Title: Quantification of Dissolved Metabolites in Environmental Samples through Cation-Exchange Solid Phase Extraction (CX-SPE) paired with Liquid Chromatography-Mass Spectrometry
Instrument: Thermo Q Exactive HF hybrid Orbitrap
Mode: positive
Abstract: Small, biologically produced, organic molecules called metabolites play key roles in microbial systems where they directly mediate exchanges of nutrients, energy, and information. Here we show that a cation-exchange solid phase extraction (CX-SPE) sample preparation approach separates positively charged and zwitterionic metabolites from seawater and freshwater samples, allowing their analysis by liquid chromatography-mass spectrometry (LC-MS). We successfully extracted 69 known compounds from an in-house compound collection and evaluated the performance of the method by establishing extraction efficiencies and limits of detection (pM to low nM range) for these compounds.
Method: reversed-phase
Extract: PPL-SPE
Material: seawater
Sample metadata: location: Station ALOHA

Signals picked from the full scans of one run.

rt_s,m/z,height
490,102.092,1.8e5
491,195.994,8.0e4
492,200.237,3.0e5
492,94.546,1.1e5
494,225.149,9.6e4
495,219.175,1.2e5
495,222.536,6.7e4
496,264.232,2.1e5
496,209.077,1.3e5
497,448.249,7.4e4
497,145.170,6.8e4
497,102.092,1.7e5
498,319.133,2.9e5
498,209.077,1.1e5
498,421.049,6.9e4
498,186.185,7.8e4
498,277.180,6.3e4
498,371.233,8.6e4
499,111.021,3.4e5
499,158.981,1.4e5
500,103.532,7.8e4
501,257.168,1.0e5
501,341.244,7.6e4
501,102.092,1.8e5
502,94.547,8.0e4
502,350.175,7.6e4
502,209.077,1.3e5
502,460.195,7.8e4
502,392.134,2.4e5
502,275.164,1.7e5
502,412.068,9.9e4
503,237.091,7.5e4
503,420.166,1.3e5
503,397.090,8.4e4
503,111.021,3.3e5
504,288.175,1.5e5
504,278.248,9.6e4
504,222.537,6.3e4
506,111.021,3.1e5
506,175.148,7.7e4
506,193.159,1.1e5
506,442.202,7.6e4
506,528.131,6.8e4
507,273.254,3.4e5
507,211.169,1.1e5
507,250.178,2.9e5
507,252.244,1.2e5
507,229.180,6.6e4
507,209.077,1.3e5
508,319.133,1.2e5
509,102.041,6.9e4
509,165.068,1.1e5
511,470.233,7.5e4
511,111.021,3.3e5
511,278.011,2.2e5
511,331.133,1.1e5
512,114.039,7.5e4
512,172.170,4.8e5
512,94.546,1.0e5
513,209.077,1.4e5
513,201.560,7.0e4
513,199.169,1.1e5
515,284.041,3.0e5
515,102.092,1.8e5
515,295.227,1.9e5
516,277.217,1.0e5
516,376.270,2.0e5
516,311.186,1.7e5
517,271.003,1.4e5
517,209.077,1.3e5
518,167.549,1.4e5
518,233.108,7.9e4
518,335.128,7.6e4
518,102.092,1.8e5
518,241.086,7.4e4
519,478.172,1.4e5
519,455.095,6.1e4
519,450.140,2.3e5
521,199.988,1.8e5
522,226.123,3.6e5
522,277.180,6.5e4
522,418.238,6.4e4
522,102.092,1.8e5
522,183.081,1.3e5
522,167.070,1.3e5
523,319.133,6.5e4
523,237.091,1.5e5
523,343.296,1.3e5
523,255.102,9.3e4
524,209.077,1.4e5
525,432.239,7.2e4
525,297.243,3.4e5
525,206.623,7.2e4
526,227.136,3.3e5
526,279.232,2.2e5
526,315.253,1.1e5
526,355.246,1.0e5
526,199.081,7.9e4
526,222.538,6.5e4
526,167.070,4.8e5
526,149.060,1.4e5
526,121.029,7.2e4
526,178.568,8.3e4
527,335.128,1.2e5
527,182.033,7.3e4
528,98.995,1.2e5
528,353.215,8.8e4
529,213.091,1.1e5
530,399.211,1.2e5
530,230.248,1.1e5
530,199.988,2.1e5
530,308.259,1.2e5
531,209.077,1.2e5
531,331.191,1.1e5
532,188.564,4.4e5
532,426.207,7.3e4
533,209.077,1.2e5
533,442.202,6.7e4
534,111.021,3.2e5
535,136.062,1.7e5
535,339.153,1.5e5
536,102.092,1.9e5
536,209.077,1.5e5
536,95.050,4.8e5
536,167.549,1.6e5
537,222.538,6.2e4
537,362.124,9.7e4
538,135.097,3.8e5
538,192.096,3.4e5
538,474.211,3.0e5
538,359.243,2.0e5
538,193.102,1.2e5
538,315.188,1.0e5
538,134.090,6.4e4
538,313.179,1.3e5
538,307.097,1.0e5
539,475.214,8.8e4
540,433.184,6.8e4
540,498.120,6.3e4
540,173.030,3.8e5
540,319.133,2.0e5
540,207.175,1.1e5
540,207.607,6.7e4
540,209.077,1.5e5
541,95.050,4.9e5
542,94.546,1.2e5
543,437.044,8.7e4
543,318.282,8.3e4
543,348.160,7.0e4
544,253.180,1.0e5
545,222.540,6.6e4
545,327.009,6.3e4
545,199.988,1.9e5
545,329.006,6.2e4
545,140.015,8.9e4
546,209.077,1.3e5
546,426.207,6.6e4
546,255.196,6.5e4
547,102.092,1.9e5
547,421.318,1.5e5
547,209.190,1.4e5
547,208.615,9.4e4
547,393.287,3.5e5
547,376.260,2.4e5
547,272.222,1.4e5
548,272.259,9.5e4
549,102.092,1.8e5
549,440.063,6.9e4
550,460.213,1.2e5
550,234.186,7.7e4
550,147.031,7.0e4
550,339.153,3.8e5
550,209.077,1.5e5
550,227.064,7.0e4
551,209.154,7.0e4
551,188.564,4.8e5
551,102.092,1.8e5
552,318.301,6.4e4
552,289.176,1.1e5
552,331.133,2.3e5
552,295.191,1.6e5
552,431.192,1.3e5
552,453.174,9.5e4
552,259.166,8.2e4
552,468.203,6.8e4
553,448.218,3.1e5
553,440.171,1.7e5
553,476.250,1.7e5
553,334.234,1.3e5
553,291.157,9.4e4
553,208.099,6.3e4
553,314.233,5.0e5
553,222.539,6.2e4
553,195.138,6.8e4
554,124.041,1.2e5
555,111.021,3.2e5
556,166.065,1.3e5
556,437.044,7.0e4
556,253.123,8.5e4
557,168.010,8.1e4
557,95.050,4.1e5
557,266.885,6.1e4
558,460.270,6.6e4
558,171.006,2.4e5
558,199.988,1.7e5
558,153.994,6.3e4
559,102.092,1.8e5
559,460.195,1.6e5
560,142.034,1.6e5
560,272.259,4.4e5
561,222.542,6.0e4
561,274.036,7.1e4
562,262.547,8.9e4
562,263.546,1.0e5
563,304.191,1.6e5
563,498.176,1.3e5
563,275.105,1.1e5
563,298.180,8.3e4
563,418.238,7.5e4
564,111.021,3.2e5
564,102.092,1.8e5
564,222.541,6.2e4
565,376.249,7.4e4
566,348.217,3.4e5
566,288.254,2.5e5
566,257.168,1.1e5
566,170.097,2.2e5
566,242.177,1.1e5
567,188.564,4.7e5
567,278.248,2.4e5
567,437.175,1.3e5
567,336.254,7.1e4
567,209.077,1.6e5
568,392.243,3.2e5
568,301.180,2.3e5
568,95.050,4.0e5
568,488.226,3.3e5
568,472.213,1.2e5
569,288.290,7.0e4
569,447.199,9.7e4
569,102.028,8.5e4
570,167.549,1.5e5
570,436.270,1.3e5
570,410.052,1.3e5
571,410.160,8.5e4
571,332.041,6.8e4
571,265.180,9.2e4
572,95.050,3.6e5
573,209.077,1.3e5
573,524.323,6.5e4
574,315.196,1.4e5
574,111.021,3.2e5
574,568.349,8.4e4
574,197.537,7.3e4
574,430.202,3.0e5
574,223.064,2.3e5
574,218.050,8.5e4
574,337.075,8.5e4
575,437.194,3.8e5
575,247.596,1.6e5
575,267.091,1.6e5
575,297.083,1.2e5
575,214.253,9.5e4
575,453.168,9.2e4
575,281.139,8.2e4
575,135.081,6.5e4
575,514.317,2.5e5
575,268.110,1.2e5
575,488.099,9.3e4
575,612.375,7.6e4
575,222.542,6.5e4
575,95.050,3.8e5
576,119.086,1.5e5
576,209.077,1.4e5
576,297.243,7.4e4
576,440.171,9.0e4
576,656.401,6.6e4
577,188.564,4.5e5
577,111.021,2.9e5
577,303.196,7.9e4
577,288.290,7.5e4
578,352.155,1.3e5
578,277.217,1.1e5
578,162.985,7.0e4
579,297.073,1.8e5
579,562.287,7.5e4
579,111.021,3.0e5
580,534.255,1.8e5
580,517.229,8.6e4
580,327.159,1.4e5
580,317.212,2.6e5
581,329.215,7.5e4
582,199.988,1.6e5
582,104.532,8.2e4
582,295.227,7.4e4
582,359.128,6.3e4
582,318.215,6.2e4
582,404.265,1.3e5
582,256.227,9.5e4
582,468.166,9.4e4
582,488.207,7.8e4
582,188.564,4.7e5
583,355.238,2.8e5
583,219.138,1.3e5
583,299.258,1.3e5
583,281.248,1.3e5
583,283.191,7.4e4
584,291.253,2.1e5
584,336.311,8.8e4
584,308.280,3.5e5
584,474.210,3.4e5
584,279.207,3.1e5
584,332.150,2.0e5
584,313.235,1.1e5
584,433.184,8.0e4
585,337.105,4.4e5
585,360.181,3.1e5
585,410.160,9.3e4
585,430.202,2.1e5
585,315.123,1.8e5
585,209.077,1.3e5
585,488.099,1.0e5
585,347.128,6.5e4
586,102.092,1.8e5
586,188.564,4.5e5
586,124.041,1.1e5
586,472.213,8.9e4
586,267.091,7.0e4
587,335.279,2.7e5
587,209.077,1.3e5
587,380.337,1.1e5
587,230.248,9.8e4
587,437.175,8.6e4
587,239.623,1.8e5
587,357.261,1.2e5
587,169.009,8.5e4
588,331.230,3.0e5
588,332.280,2.2e5
588,279.232,1.8e5
588,315.253,1.7e5
588,297.243,1.7e5
588,401.288,1.6e5
588,379.306,1.6e5
588,218.130,9.7e4
588,337.235,6.7e4
588,356.280,1.0e5
589,440.359,3.9e5
589,111.021,3.2e5
589,94.546,1.1e5
590,102.092,1.7e5
590,484.385,1.1e5
590,299.034,8.0e4
590,281.248,7.8e4
591,299.258,1.7e5
591,219.138,1.2e5
591,209.077,1.5e5
591,528.412,7.8e4
591,303.232,7.2e4
593,267.172,9.0e4
593,103.038,1.2e5
593,410.052,6.8e4
594,200.201,1.6e5
595,442.202,2.5e5
595,313.180,1.1e5
595,352.155,8.1e4
595,470.233,7.3e4
595,502.242,2.1e5
595,273.091,7.6e4
595,218.130,6.9e4
595,461.215,6.9e4
597,371.093,3.9e5
597,468.166,6.6e4
597,267.091,6.4e4
597,111.021,3.0e5
597,94.546,1.2e5
597,246.578,7.9e4
597,430.202,2.9e5
598,124.041,1.2e5
598,239.623,6.5e4
598,315.253,1.2e5
599,167.994,1.8e5
600,274.036,2.5e5
600,302.306,1.9e5
601,218.102,1.0e5
601,440.175,7.4e4
602,458.197,1.9e5
603,380.150,1.4e5
603,408.181,8.1e4
605,94.546,1.2e5
606,102.092,1.8e5
607,95.050,3.3e5
607,285.112,2.4e5
607,488.226,3.6e5
607,371.093,3.4e5
607,124.042,1.1e5
608,255.232,1.0e5
608,336.254,6.6e4
609,447.199,6.4e4
609,347.216,2.0e5
609,124.042,9.7e4
